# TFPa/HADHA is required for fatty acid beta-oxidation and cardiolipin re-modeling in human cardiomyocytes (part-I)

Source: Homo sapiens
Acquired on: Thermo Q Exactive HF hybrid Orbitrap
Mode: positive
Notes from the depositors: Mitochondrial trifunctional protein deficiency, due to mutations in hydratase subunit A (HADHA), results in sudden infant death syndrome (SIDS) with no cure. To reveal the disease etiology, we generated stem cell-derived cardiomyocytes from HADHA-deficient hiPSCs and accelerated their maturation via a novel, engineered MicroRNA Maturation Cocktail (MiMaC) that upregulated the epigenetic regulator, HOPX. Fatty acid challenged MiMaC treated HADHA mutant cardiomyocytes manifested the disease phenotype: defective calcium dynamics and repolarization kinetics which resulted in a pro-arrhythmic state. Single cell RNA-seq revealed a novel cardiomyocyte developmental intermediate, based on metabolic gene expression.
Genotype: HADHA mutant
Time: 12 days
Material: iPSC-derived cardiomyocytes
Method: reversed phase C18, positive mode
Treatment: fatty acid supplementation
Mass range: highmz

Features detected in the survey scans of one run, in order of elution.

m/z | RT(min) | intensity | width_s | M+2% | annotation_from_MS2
1570.1769 | 5.44 | 1.2e8 | 3 | - |
1528.1302 | 5.44 | 1.1e7 | 4 | 47 |
1580.1053 | 5.44 | 1.1e7 | 3 | 55 |
1541.0954 | 5.44 | 4.4e6 | 5 | 45 |
1560.1171 | 5.44 | 3.4e6 | 6 | - |
1545.1681 | 5.44 | 2.8e6 | 4 | - |
1547.2883 | 5.44 | 2.7e6 | 3 | - |
1502.1130 | 5.44 | 2.1e6 | 3 | - |
1546.4019 | 5.44 | 1.8e6 | 2 | 50 |
1488.1287 | 5.44 | 1.4e6 | 5 | - |
1630.1182 | 5.44 | 1.1e6 | 5 | 57 |
1651.1643 | 5.44 | 9.8e5 | 2 | - |
1620.1925 | 5.45 | 1.8e7 | 3 | - |
1539.1502 | 5.45 | 2.7e6 | 9 | - |
1603.1624 | 5.45 | 2.7e6 | 6 | - |
1517.0979 | 5.45 | 9.1e5 | 4 | - |
1568.1352 | 5.45 | 7.5e5 | 3 | - |
1981.9424 | 5.46 | 8.2e5 | 4 | 66 |
1568.1575 | 5.46 | 8.2e5 | 8 | - |
1596.1929 | 5.47 | 1.0e8 | 4 | 54 |
1576.1482 | 5.47 | 1.7e7 | 5 | 81 |
1646.2080 | 5.47 | 3.8e6 | 4 | 77 |
1626.1562 | 5.47 | 2.2e6 | 5 | - |
1572.4243 | 5.47 | 1.7e6 | 5 | 52 |
1597.3066 | 5.47 | 1.4e6 | 4 | - |
1596.4292 | 5.47 | 9.1e5 | 4 | - |
1618.1684 | 5.47 | 8.3e5 | 5 | - |
1572.1928 | 5.48 | 2.1e8 | 5 | 49 |
1622.2058 | 5.48 | 2.3e7 | 5 | 50 |
1537.1396 | 5.48 | 9.0e6 | 8 | - |
1604.1678 | 5.48 | 3.1e6 | 4 | - |
1519.2090 | 5.48 | 2.3e6 | 4 | - |
1594.1751 | 5.48 | 1.5e6 | 4 | - |
1970.4372 | 5.48 | 9.1e5 | 5 | 65 |
1969.9463 | 5.48 | 8.3e5 | 5 | 97 |
1572.4981 | 5.48 | 7.9e5 | 5 | - |
1524.1341 | 5.50 | 3.4e6 | 4 | 63 |
1518.0798 | 5.50 | 1.3e6 | 4 | - |
1630.1808 | 5.50 | 8.1e5 | 2 | - |
1580.1853 | 5.51 | 1.4e7 | 5 | 53 |
1536.1323 | 5.51 | 7.7e6 | 7 | - |
1584.1084 | 5.51 | 4.5e6 | 4 | 66 |
1534.1855 | 5.51 | 4.5e6 | 4 | - |
1557.1691 | 5.51 | 2.7e6 | 7 | - |
1588.1334 | 5.51 | 2.5e6 | 2 | 49 |
1540.0835 | 5.51 | 2.3e6 | 8 | - |
1544.0984 | 5.51 | 2.2e6 | 3 | - |
1508.1654 | 5.51 | 1.5e6 | 3 | - |
1606.1804 | 5.51 | 1.1e6 | 2 | - |
1498.1212 | 5.51 | 1.1e6 | 3 | - |
1532.0870 | 5.51 | 9.1e5 | 5 | - |
1650.2340 | 5.51 | 8.3e5 | 6 | - |
1608.1172 | 5.51 | 7.8e5 | 4 | - |
1518.0872 | 5.52 | 1.8e6 | 6 | - |
1501.0829 | 5.52 | 8.0e5 | 4 | - |
1606.2170 | 5.54 | 2.5e6 | 4 | 49 |
1516.0891 | 5.54 | 1.0e6 | 4 | - |
1504.1359 | 5.55 | 1.9e7 | 4 | 45 |
1600.2175 | 5.55 | 9.1e6 | 4 | - |
1513.1350 | 5.55 | 6.3e6 | 3 | 11 |
1478.1202 | 5.55 | 4.9e6 | 4 | 49 |
1468.0724 | 5.55 | 2.6e6 | 3 | - |
1444.0729 | 5.55 | 2.4e6 | 4 | 45 |
1560.1978 | 5.55 | 2.3e6 | 4 | - |
1526.1264 | 5.57 | 1.6e6 | 4 | - |
1436.0663 | 5.57 | 9.5e6 | 4 | 39 |
1492.1420 | 5.57 | 7.5e5 | 4 | - |
1486.0879 | 5.59 | 4.6e7 | 3 | 46 |
1554.1461 | 5.59 | 2.5e7 | 4 | 54 |
1559.0997 | 5.59 | 1.0e7 | 5 | - |
1528.1317 | 5.59 | 9.5e6 | 5 | 109 |
1494.0842 | 5.59 | 5.2e6 | 5 | - |
1283.8201 | 5.59 | 3.4e6 | 4 | 38 |
1584.1109 | 5.59 | 3.3e6 | 6 | - |
1463.0899 | 5.59 | 3.1e6 | 5 | 21 |
1456.0731 | 5.59 | 2.5e6 | 3 | 46 |
1542.1409 | 5.59 | 2.2e6 | 7 | - |
1579.1490 | 5.59 | 1.8e6 | 4 | - |
1608.1138 | 5.59 | 1.8e6 | 5 | - |
1470.0841 | 5.59 | 1.6e6 | 8 | 46 |
1309.8356 | 5.59 | 1.5e6 | 4 | 30 |
1519.0849 | 5.59 | 1.4e6 | 4 | - |
1305.8013 | 5.59 | 1.3e6 | 3 | 31 |
1550.1387 | 5.59 | 1.1e6 | 2 | - |
1503.1154 | 5.59 | 1.1e6 | 5 | - |
1626.2332 | 5.59 | 9.9e5 | 5 | - |
1590.1707 | 5.59 | 8.8e5 | 3 | - |
1545.1030 | 5.60 | 2.9e6 | 4 | - |
1506.0820 | 5.61 | 5.3e6 | 3 | - |
1580.1625 | 5.62 | 1.5e7 | 4 | 48 |
1558.0914 | 5.62 | 9.6e6 | 5 | - |
1560.1032 | 5.62 | 5.0e6 | 6 | - |
1520.0995 | 5.62 | 4.9e6 | 5 | - |
1585.1187 | 5.62 | 3.7e6 | 5 | - |
1462.0854 | 5.62 | 3.4e6 | 5 | - |
1589.1661 | 5.62 | 1.6e6 | 3 | - |
1436.1333 | 5.62 | 1.4e6 | 2 | 45 |
1502.1124 | 5.62 | 1.1e6 | 6 | - |
1533.0875 | 5.62 | 9.9e5 | 3 | - |
1482.0867 | 5.62 | 9.0e5 | 5 | - |
1536.1006 | 5.62 | 1.9e8 | 4 | 50 |
1536.3245 | 5.62 | 1.8e6 | 4 | 51 |
1512.1020 | 5.63 | 9.8e7 | 4 | 44 |
1562.1141 | 5.63 | 1.8e7 | 4 | 49 |
1610.1266 | 5.63 | 1.5e6 | 6 | 51 |
1512.3204 | 5.63 | 8.1e5 | 3 | 47 |
1489.1022 | 5.65 | 1.5e7 | 4 | 17 |
1534.0926 | 5.65 | 3.1e6 | 7 | - |
1588.1460 | 5.65 | 1.8e6 | 6 | - |
1335.8513 | 5.65 | 1.0e6 | 5 | 42 |
1493.1541 | 5.65 | 9.7e5 | 3 | - |
1685.1570 | 5.65 | 9.5e5 | 4 | 51 |
1506.1804 | 5.68 | 1.8e6 | 3 | 26 |
1480.1694 | 5.68 | 9.5e5 | 3 | - |
1464.1730 | 5.68 | 7.4e6 | 3 | 46 |
1285.8121 | 5.69 | 2.8e6 | 4 | 26 |
1440.1750 | 5.69 | 1.8e6 | 3 | 45 |
1518.1877 | 5.69 | 1.8e6 | 2 | - |
1519.1724 | 5.69 | 1.6e6 | 2 | - |
1263.8307 | 5.70 | 2.9e7 | 4 | 31 |
1557.1954 | 5.70 | 9.4e6 | 4 | - |
1532.2010 | 5.70 | 6.8e6 | 3 | 43 |
1245.8196 | 5.70 | 2.9e6 | 5 | 33 |
1515.1679 | 5.70 | 2.3e6 | 6 | - |
1635.2503 | 5.70 | 7.6e5 | 4 | - |
1624.2260 | 5.71 | 7.4e6 | 5 | 55 |
1606.2150 | 5.71 | 5.4e6 | 4 | 70 |
1237.8148 | 5.71 | 5.3e6 | 5 | 33 | C63H117N2O21+
1540.1996 | 5.71 | 3.5e6 | 5 | - |
1586.2218 | 5.71 | 2.6e6 | 4 | - |
1582.2090 | 5.71 | 2.4e6 | 5 | - |
1472.1449 | 5.72 | 6.3e6 | 5 | 48 |
1546.1568 | 5.72 | 6.2e6 | 4 | 58 |
1564.1682 | 5.73 | 2.7e7 | 5 | 50 |
1496.1096 | 5.73 | 1.3e7 | 5 | - |
1521.1090 | 5.73 | 4.4e6 | 5 | - |
1538.1597 | 5.73 | 4.3e6 | 6 | - |
1526.1618 | 5.73 | 3.6e6 | 4 | - |
1467.1935 | 5.73 | 2.7e6 | 4 | 17 |
1588.1622 | 5.73 | 2.2e6 | 3 | - |
1470.0912 | 5.73 | 1.9e6 | 4 | - |
1514.1503 | 5.73 | 1.5e6 | 4 | - |
1543.1134 | 5.73 | 1.2e6 | 6 | - |
1489.1088 | 5.73 | 1.0e6 | 3 | - |
1520.1979 | 5.73 | 1.0e6 | 5 | - |
1528.1031 | 5.74 | 4.1e6 | 4 | - |
1989.3662 | 5.74 | 1.7e6 | 4 | 74 |
1504.1107 | 5.74 | 4.0e7 | 4 | 49 |
1498.1603 | 5.74 | 2.1e7 | 4 | 48 |
1558.2157 | 5.74 | 1.2e7 | 5 | 51 |
1478.0949 | 5.74 | 9.5e6 | 4 | 45 |
1516.2043 | 5.74 | 2.2e6 | 7 | - |
1491.1675 | 5.74 | 1.9e6 | 3 | - |
1522.1282 | 5.75 | 4.7e6 | 5 | - |
1586.1371 | 5.75 | 1.1e6 | 4 | - |
1492.2066 | 5.76 | 1.1e7 | 4 | 44 |
1594.1409 | 5.76 | 8.3e6 | 4 | 57 |
1530.1240 | 5.77 | 1.1e7 | 5 | 45 |
1590.1846 | 5.77 | 6.7e6 | 5 | 49 |
1524.1731 | 5.77 | 5.5e6 | 5 | - |
1584.2305 | 5.77 | 4.2e6 | 5 | - |
1568.1221 | 5.77 | 1.5e6 | 4 | 60 |
1650.2407 | 5.77 | 1.4e6 | 5 | 58 |
1684.1741 | 5.77 | 1.1e6 | 4 | 72 |
1612.1468 | 5.77 | 8.0e5 | 6 | - |
1556.1387 | 5.80 | 4.4e6 | 4 | 44 |
1616.2034 | 5.80 | 3.3e6 | 3 | 52 |
1620.1554 | 5.80 | 2.8e6 | 5 | 55 |
1549.1682 | 5.80 | 1.9e6 | 4 | - |
1542.2189 | 5.80 | 1.8e6 | 4 | 46 |
1676.2585 | 5.80 | 9.4e5 | 3 | 70 |
1574.1905 | 5.81 | 2.2e6 | 3 | 52 |
1634.2476 | 5.81 | 1.5e6 | 3 | 55 |
1533.1305 | 5.81 | 1.5e6 | 5 | - |
1610.2465 | 5.81 | 1.1e6 | 3 | 31 |
1568.2230 | 5.81 | 8.2e5 | 4 | 50 |
1342.9272 | 5.85 | 1.6e6 | 3 | 44 |
1214.9816 | 5.85 | 1.4e6 | 3 | 37 |
1572.1331 | 5.85 | 9.1e5 | 3 | - |
1378.0639 | 5.85 | 1.1e6 | 3 | 40 |
1475.1614 | 5.85 | 1.1e6 | 2 | - |
1448.1488 | 5.85 | 9.0e5 | 4 | 43 |
1446.0891 | 5.85 | 8.7e5 | 3 | - |
1544.1164 | 5.86 | 2.3e6 | 4 | - |
1426.0605 | 5.86 | 1.2e6 | 3 | 76 |
1494.0965 | 5.86 | 9.3e5 | 4 | - |
1543.1899 | 5.87 | 1.1e6 | 3 | - |
1404.0793 | 5.88 | 1.7e7 | 4 | 41 |
1496.1050 | 5.88 | 4.6e6 | 4 | - |
1608.1952 | 5.88 | 1.8e6 | 3 | - |
1454.0949 | 5.89 | 7.1e7 | 3 | 45 |
1472.1047 | 5.89 | 9.9e6 | 3 | 41 |
1546.1202 | 5.89 | 8.3e6 | 3 | 62 |
1461.1738 | 5.89 | 3.5e6 | 3 | 40 |
1650.2398 | 5.89 | 2.3e6 | 3 | 66 |
1594.1365 | 5.89 | 2.2e6 | 4 | - |
1476.0704 | 5.89 | 1.8e6 | 3 | 64 |
1676.2568 | 5.89 | 1.6e6 | 3 | 61 |
1550.1411 | 5.89 | 1.4e6 | 4 | - |
1582.1801 | 5.89 | 1.3e6 | 3 | - |
